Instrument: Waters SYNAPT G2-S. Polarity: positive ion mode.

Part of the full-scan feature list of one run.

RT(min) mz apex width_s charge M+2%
1.05 758.220 4.4e3 16 1 57
1.07 125.071 3.7e3 24 - -
1.08 332.331 5.4e4 14 1 3
1.08 360.362 3.6e4 15 1 4
1.08 167.093 2.5e4 23 1 -
1.08 298.097 9.4e3 9 1 -
1.08 136.062 8.1e3 9 - -
1.08 154.097 6.4e3 20 1 -
1.08 183.113 6.0e3 20 1 -
1.08 199.108 5.4e3 19 1 -
1.08 139.098 5.1e3 24 1 -
1.08 610.182 3.6e3 12 1 51
1.08 122.071 3.1e3 21 - -
1.11 270.170 6.2e3 13 1 -
1.11 252.159 5.3e3 14 - -
1.11 246.133 4.2e3 43 - -
1.11 184.097 4.1e3 14 - -
1.13 140.071 4.5e3 11 - -
1.15 152.070 3.9e3 16 - -
1.18 374.253 6.9e3 31 - -
1.18 292.152 5.6e3 10 1 -
1.18 278.136 4.5e3 13 1 -
1.18 308.146 4.0e3 21 - -
1.18 308.125 3.5e3 10 1 -
1.18 160.097 3.1e3 10 - -
1.21 150.055 1.1e4 6 - -
1.21 289.116 3.8e3 24 1 -
1.21 301.065 3.2e3 14 1 -
1.25 251.091 4.0e3 8 - -
1.25 317.038 3.5e3 8 1 16
1.38 161.107 1.0e4 9 1 -
1.40 235.119 1.5e4 7 - -
1.40 197.128 7.3e3 7 1 -
1.43 321.059 4.8e3 11 1 12
1.43 319.126 4.0e3 22 1 -
1.45 327.047 5.4e3 13 1 10
1.45 252.120 4.4e3 11 - -
1.45 305.087 3.3e3 13 1 -
1.45 297.144 3.3e3 26 1 -
1.47 311.073 1.2e4 11 1 -
1.47 255.065 1.1e4 7 1 -
1.48 130.086 3.9e3 16 - -
1.48 166.123 3.1e3 9 - -
1.50 151.061 6.2e3 25 - -
1.50 184.097 5.1e3 8 1 -
1.52 332.331 5.8e4 23 1 3
1.52 155.082 4.9e3 9 1 -
1.52 127.039 4.0e3 13 - -
1.53 136.062 8.0e4 10 1 1
1.53 360.362 3.9e4 26 1 -
1.53 144.081 1.0e4 7 1 -
1.53 266.137 3.4e3 10 - -
1.53 514.533 3.3e3 25 1 -
1.53 257.113 3.2e3 12 1 -
1.53 210.185 3.1e3 6 - -
1.55 268.104 3.2e4 10 1 2
1.57 139.050 5.9e4 20 1 -
1.59 316.211 4.0e3 15 - -
1.59 150.077 3.8e3 23 - -
1.59 610.183 3.3e3 31 - -
1.73 150.055 3.3e3 15 - -
1.73 149.071 3.2e3 8 - -
1.75 177.102 7.9e4 8 1 1
1.75 116.107 9.8e3 12 1 -
1.82 149.107 3.6e4 10 1 -
1.95 184.064 1.0e4 29 - -
1.95 222.020 7.2e3 28 1 13
1.97 130.123 1.2e4 5 1 -
1.97 142.086 6.1e3 31 - -
1.97 104.107 3.9e3 28 - -
1.97 112.112 3.6e3 5 1 -
2.00 114.066 1.1e5 29 1 -
2.00 227.125 5.1e3 27 1 -
2.02 183.113 3.2e3 13 - -
2.11 137.046 8.4e3 20 1 -
2.11 271.060 6.3e3 18 - -
2.12 112.050 1.3e4 30 - -
2.12 130.065 8.6e3 18 1 -
2.12 118.065 6.6e3 21 1 -
2.12 258.109 6.2e3 9 1 -
2.12 166.087 4.7e3 7 1 -
2.12 316.212 3.9e3 16 1 -
2.12 185.071 3.3e3 18 - -
2.14 150.055 9.7e3 8 1 26
2.14 519.112 8.7e3 16 1 7
2.14 180.102 4.9e3 9 1 -
2.14 300.217 3.2e3 7 - -
2.16 166.072 1.3e5 12 1 1
2.16 149.046 8.3e3 11 - -
2.16 126.066 6.0e3 20 - -
2.16 162.055 3.9e3 18 1 -
2.16 557.068 3.3e3 13 1 -
2.16 190.122 3.2e3 19 - -
2.16 124.051 3.1e3 12 - -
2.19 366.154 1.6e4 17 1 -
2.19 144.044 9.5e3 18 - -
2.19 275.110 6.8e3 13 1 8
2.19 172.039 4.9e3 20 - -
2.19 297.058 4.8e3 11 - -
2.19 259.078 4.8e3 12 - -
2.19 125.107 3.5e3 8 - -
2.19 170.092 3.2e3 14 - -
2.20 226.082 3.2e3 20 - -
2.24 190.050 2.2e4 17 1 -
2.24 457.089 1.4e4 12 1 13
2.24 441.115 7.9e3 13 1 7
2.25 180.088 4.6e3 19 - -
2.25 271.092 3.5e3 23 - -
2.27 243.101 1.1e4 18 1 4
2.27 179.082 7.7e3 14 - -
2.27 174.149 7.1e3 13 - -
2.27 383.112 6.7e3 18 1 7
2.27 227.102 6.4e3 13 1 12
2.29 436.159 9.2e3 17 1 -
2.29 684.201 4.1e3 46 - -
2.36 200.128 8.9e3 7 1 -
2.36 139.050 4.9e3 23 - -
2.37 130.123 7.7e3 8 1 -
2.39 112.112 4.4e3 8 - -
2.41 103.054 3.1e3 11 1 -
2.43 131.049 5.4e3 11 1 -
2.45 165.102 3.7e4 9 1 1
2.45 410.180 5.3e3 9 1 -
2.45 475.138 3.2e3 24 - -
2.47 273.075 1.2e4 32 1 -
2.51 159.051 6.3e3 27 1 -
2.54 317.095 5.5e3 26 1 -
2.54 449.106 5.1e3 40 - -
2.59 493.279 1.3e4 8 1 6
2.64 758.219 3.6e3 15 1 68
2.66 179.118 5.2e3 8 1 -
2.68 160.133 7.2e3 27 1 -
2.69 138.055 2.2e4 16 1 -
2.72 334.121 4.2e3 25 1 -
2.74 297.144 3.6e3 17 - -
2.74 176.077 3.5e3 11 - -
2.74 279.133 3.5e3 19 1 -
2.77 170.081 5.0e3 18 1 -
2.83 118.065 9.4e3 11 1 -
2.83 271.060 8.4e3 22 - -
2.83 150.091 6.9e3 17 - -
2.84 180.065 3.6e3 11 1 -
2.84 126.066 3.1e3 8 - -
2.86 105.033 9.4e3 8 1 -
2.86 148.133 6.1e3 7 1 -
2.88 447.091 8.5e3 21 1 -
2.88 377.145 6.5e3 24 1 -
2.89 270.170 3.3e3 9 1 -
2.95 104.107 1.6e4 10 1 -
3.01 130.065 8.4e3 14 1 -
3.03 160.133 4.3e3 7 - -
3.06 195.113 9.0e3 6 1 -
3.09 124.076 3.8e3 13 1 -
3.13 446.053 6.1e3 21 1 -
3.16 444.056 4.7e3 23 1 -
3.16 340.047 3.3e3 23 - -
3.18 338.050 4.1e3 22 - -
3.20 499.056 4.1e3 23 1 71
3.20 448.050 3.4e3 21 - -
3.20 497.059 3.1e3 19 - -
3.26 245.113 3.1e3 14 1 12
3.29 297.144 8.8e3 4 1 -
3.29 116.107 5.0e3 7 - -
3.29 489.102 4.0e3 4 - -
3.29 313.071 3.6e3 5 1 -
3.29 316.212 3.2e3 9 1 -
3.29 255.134 3.1e3 5 - -
3.33 366.155 2.4e4 7 1 3
3.33 232.155 5.1e3 14 - -
3.33 190.123 5.1e3 6 - -
3.33 299.160 3.7e3 6 1 -
3.35 332.331 4.7e4 36 1 3
3.35 360.362 3.2e4 36 1 3
3.35 257.081 4.6e3 25 - -
3.35 187.123 3.2e3 7 - -
3.36 263.139 1.5e4 9 1 -
3.36 124.039 6.9e3 9 1 -
3.36 207.113 3.1e3 8 1 -
3.38 319.127 1.2e4 8 1 6
3.38 279.134 1.2e4 7 1 -
3.38 374.253 9.7e3 9 1 -
3.38 175.123 9.4e3 8 1 -
3.38 237.123 7.3e3 10 1 -
3.38 335.100 6.7e3 7 1 13
3.38 116.071 6.2e3 14 1 -
3.38 148.112 4.4e3 7 - -
3.38 219.113 4.2e3 9 1 -
3.38 192.102 3.5e3 11 - -
3.38 191.118 3.4e3 10 1 11
3.38 304.300 3.3e3 40 - -
3.40 137.046 6.8e3 13 - -
3.40 251.139 5.5e3 10 1 -
3.41 280.165 9.3e3 16 1 -
3.41 493.280 3.9e3 19 1 -
3.41 372.238 3.4e3 18 1 -
3.43 301.212 6.5e3 5 1 -
3.43 146.060 3.4e3 17 1 -
3.45 152.057 3.7e3 16 - -
3.50 165.102 4.2e3 21 1 -
3.53 503.118 4.0e3 17 1 8
3.55 243.101 1.3e4 7 1 -
3.55 436.160 1.1e4 7 1 -
3.55 383.112 7.1e3 8 1 -
3.55 255.065 3.6e3 18 1 -
3.56 273.076 1.5e4 8 1 3
3.56 449.107 7.6e3 8 1 -
3.56 519.112 7.2e3 7 1 6
3.68 196.074 6.0e3 16 1 8
3.70 271.060 1.5e4 7 1 -
3.70 447.092 1.5e4 7 1 5
3.70 180.100 6.8e3 16 - -
3.72 158.118 7.0e5 23 1 1
3.72 315.228 5.8e3 13 1 4
3.73 110.060 7.2e3 19 1 -
3.75 280.165 5.9e3 6 1 -
3.80 282.119 1.1e4 10 1 2
3.80 132.102 6.2e3 13 1 -
3.80 144.081 3.7e3 6 1 -
3.82 150.077 1.4e4 10 1 -
3.87 257.081 6.0e3 8 1 -
3.88 120.081 6.1e3 8 1 -
3.94 301.212 9.7e3 10 1 -
3.95 206.045 1.1e4 12 1 -
3.97 166.084 7.0e3 20 - -
3.99 144.102 9.4e5 21 1 -
3.99 182.058 1.0e4 15 1 8
3.99 503.118 6.0e3 6 1 8
4.00 188.071 3.8e3 12 1 -
4.08 285.076 7.7e3 11 1 -
4.08 461.107 5.6e3 8 1 5
4.12 431.096 3.5e4 9 1 5
4.14 255.065 3.4e4 9 1 1
4.14 287.196 1.5e4 17 - -
4.15 152.057 4.5e3 10 1 -
4.15 146.107 4.1e3 20 - -
4.19 118.086 4.6e4 14 1 1
4.19 202.118 3.1e3 14 1 -
4.24 330.060 1.1e4 12 1 -
4.24 220.118 8.7e3 10 1 -
4.24 126.091 5.5e3 6 1 -
4.24 202.107 4.6e3 10 1 -
4.24 162.055 3.3e3 12 1 -
4.27 104.107 1.3e4 8 1 -
4.29 240.109 3.4e3 25 - -
4.34 271.060 4.4e3 13 1 -
4.35 257.081 5.3e3 15 1 -
4.37 126.022 4.1e4 13 1 5
4.37 195.113 1.9e4 7 1 -
4.37 501.065 1.7e4 9 1 20
4.37 251.036 1.5e4 9 1 8
4.37 376.051 1.5e4 9 1 15
4.37 626.079 1.4e4 9 1 24
4.37 751.094 1.2e4 8 1 28
4.37 108.011 5.8e3 14 - -
4.39 176.165 4.7e4 4 - -
4.39 171.150 3.5e3 3 - -
4.39 773.076 3.4e3 13 1 32
4.40 140.071 2.5e4 5 1 -
4.46 137.071 2.5e5 4 1 -
4.51 132.102 2.8e4 4 - -
4.51 360.362 1.9e4 20 1 4
4.51 211.108 8.9e3 5 1 -
4.51 254.161 5.8e3 3 - -
4.51 158.118 4.4e3 16 - -
4.51 346.222 4.2e3 5 1 3
4.54 273.076 3.3e3 14 1 -
4.56 332.331 2.8e4 20 1 -
4.56 260.149 4.8e3 6 1 -
4.58 109.076 1.3e4 5 1 -
4.58 230.186 7.8e3 5 - -
4.58 126.103 4.8e3 5 1 -
4.58 340.103 3.7e3 19 1 5
4.60 138.055 3.6e5 10 1 -
4.60 229.155 2.4e4 7 1 -
4.60 160.097 6.6e3 10 1 -
4.60 127.039 5.1e3 9 1 -
4.64 176.011 1.9e4 5 1 6
4.64 132.021 9.9e3 5 - -
4.66 364.903 4.4e3 4 - -
4.66 182.058 3.6e3 5 - -
4.67 201.934 1.6e4 8 - -
4.67 225.970 7.8e3 5 1 22
4.69 715.853 4.8e3 5 - -
4.69 267.110 3.9e3 7 1 -
4.69 617.876 3.6e3 5 1 40
4.71 691.817 1.5e4 21 1 54
4.71 593.840 7.7e3 21 1 49
4.71 495.863 5.8e3 17 1 40
4.71 397.887 5.5e3 17 1 31
4.72 122.071 1.0e4 5 1 -
4.72 144.048 8.2e3 5 1 -
4.72 265.111 3.9e3 5 - -
4.89 136.940 1.6e5 18 - -
4.89 627.827 3.0e4 14 - -
4.89 728.797 5.0e3 16 - -
4.91 724.801 3.8e4 14 1 55
4.92 234.917 1.8e5 17 1 18
4.92 430.870 9.6e4 14 1 32
4.92 822.778 6.3e4 14 1 65
4.92 532.844 2.0e4 14 1 9
4.92 336.890 5.7e3 16 1 -
4.94 528.847 3.7e5 14 1 40
4.94 626.824 3.2e5 14 - -
4.94 332.894 2.9e5 16 1 23
4.94 628.822 1.6e5 14 1 17
4.94 138.938 1.8e4 18 - -
4.94 826.775 1.1e4 13 1 17
4.94 434.867 3.9e3 16 - -
4.99 299.910 9.6e3 5 - -
4.99 756.811 3.5e3 3 - -
4.99 176.875 3.2e3 5 - -
5.01 201.934 2.7e4 11 1 17
5.01 378.982 1.3e4 8 1 15
5.03 198.053 7.6e3 8 1 9
5.04 364.904 1.1e4 11 1 28
5.04 341.026 3.5e3 14 1 -
5.06 127.039 4.9e3 16 - -
5.11 332.331 1.7e4 12 1 -
5.11 360.362 1.0e4 12 1 -
5.11 204.123 7.9e3 9 1 -
5.14 174.124 3.6e4 6 1 1
5.14 230.125 1.1e4 5 1 -
5.14 188.103 4.5e3 6 - -
5.14 427.136 3.4e3 9 1 7
5.16 257.081 6.2e3 5 1 -
5.16 471.068 4.6e3 5 - -
5.19 126.022 8.4e3 15 - -
5.24 185.960 3.2e3 6 - -
5.26 332.331 1.2e4 5 1 4
5.26 360.362 8.8e3 6 1 -
5.28 202.969 4.3e3 10 - -
5.30 530.980 8.6e3 10 1 9
5.30 284.972 8.4e3 10 1 11
5.30 448.978 6.3e3 11 1 -
5.30 612.984 4.2e3 11 - -
5.31 776.990 4.4e3 11 1 -
5.31 694.986 4.3e3 11 1 10
5.41 174.050 1.4e4 5 1 -
5.41 338.056 1.2e4 5 1 -
5.41 584.065 9.5e3 5 1 -
5.41 748.070 5.1e3 5 1 -
5.41 666.067 5.1e3 5 - -
5.41 830.075 4.8e3 5 1 -
5.41 502.061 4.7e3 5 1 -
5.41 843.521 4.6e3 8 1 -
5.43 515.007 3.0e5 10 1 2
5.43 268.998 2.9e5 11 1 1
5.43 433.004 2.3e5 10 1 2
5.43 186.996 2.3e5 12 1 1
5.43 843.020 1.7e5 9 1 4
5.43 104.992 1.6e5 12 1 -
5.43 679.013 1.5e5 9 1 3
5.43 761.016 1.4e5 9 1 3
5.43 597.010 1.2e5 10 1 2
5.43 351.001 2.9e4 10 1 -
5.43 802.017 7.9e3 9 1 -
5.43 802.519 3.7e3 9 - -
5.44 324.041 4.0e3 5 - -
5.44 570.050 3.2e3 4 - -
5.46 580.001 1.2e5 4 1 5
5.46 169.986 1.0e5 3 1 3
5.46 333.992 1.0e5 4 1 4
5.46 644.994 5.3e4 3 - -
5.46 497.997 5.3e4 4 1 6
5.46 826.010 4.1e4 4 1 8
5.46 662.003 4.0e4 4 1 6
5.46 744.006 3.9e4 4 1 6
5.46 251.989 3.7e4 4 1 -
5.46 398.985 2.9e4 3 - -
5.46 415.995 2.0e4 4 1 -
5.46 726.997 2.0e4 3 - -
5.46 809.001 1.9e4 3 1 11
5.46 160.035 4.6e3 4 - -
5.50 428.188 5.4e3 4 1 -
5.50 450.171 3.7e3 5 1 -
5.51 195.024 3.8e3 4 - -
5.53 277.090 9.8e3 7 1 -
5.55 233.051 1.1e4 8 1 -
5.62 204.134 3.1e3 8 - -
5.68 411.162 6.2e3 10 1 4
5.68 321.115 6.2e3 16 1 -
5.71 347.035 1.4e4 8 1 -
5.73 127.039 6.0e4 5 1 1
5.73 325.053 3.7e4 5 1 2
5.73 363.009 1.3e4 8 1 9
5.73 149.021 1.1e4 5 1 -
5.73 303.071 1.1e4 5 1 -
5.73 341.026 7.0e3 6 1 9
5.76 311.160 9.9e3 6 1 -
5.78 165.063 7.9e3 10 1 -
5.78 285.156 5.8e3 6 1 -
5.78 240.123 4.4e3 5 1 -
5.82 705.381 3.1e3 5 1 -
5.85 245.161 6.1e3 9 1 -
5.88 211.069 6.9e3 5 1 -
5.90 271.140 3.7e4 9 1 2
5.90 198.087 6.2e3 6 1 -
5.90 110.071 3.2e3 7 - -
5.95 143.082 2.0e5 12 1 1
5.95 101.071 3.3e3 16 1 -
